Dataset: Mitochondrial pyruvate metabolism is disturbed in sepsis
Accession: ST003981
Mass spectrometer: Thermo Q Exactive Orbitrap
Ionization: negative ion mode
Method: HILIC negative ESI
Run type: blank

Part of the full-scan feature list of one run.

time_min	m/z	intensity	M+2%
12.57	189.077	1.9e6	-
12.57	199.061	6.3e5	-
12.58	113.024	4.8e6	-
12.58	268.095	3.8e5	-
12.59	389.243	3.4e5	-
12.66	280.158	3.2e5	-
12.67	140.072	3.7e5	-
12.69	171.086	3.4e5	-
12.70	316.139	5.7e5	-
12.71	198.077	9.8e5	-
12.73	157.051	1.4e6	-
12.77	226.072	3.3e5	-
12.81	210.077	6.3e5	-
12.82	152.072	5.9e5	-
12.83	150.056	1.4e6	-
12.83	197.082	3.7e5	-
12.83	174.077	3.2e5	-
12.84	144.067	2.6e6	-
12.86	139.040	9.8e5	-
12.86	211.061	4.9e5	-
12.91	103.040	1.1e7	-
12.91	89.049	7.9e5	-
12.91	112.040	6.7e5	-
12.91	246.170	4.5e5	-
12.91	83.050	3.8e5	-
12.91	256.118	9.7e5	-
12.95	242.139	3.2e6	-
12.95	249.097	5.7e5	-
12.95	228.087	5.4e5	-
12.95	304.175	3.2e5	-
12.96	230.176	1.0e6	-
12.96	284.113	3.3e5	-
12.98	158.082	3.4e6	-
13.01	302.160	9.9e5	-
13.01	183.033	4.7e5	-
13.02	169.048	3.5e6	-
13.06	199.061	5.5e5	-
13.07	197.082	3.7e5	-
13.08	318.154	3.8e5	-
13.09	172.098	6.0e6	-
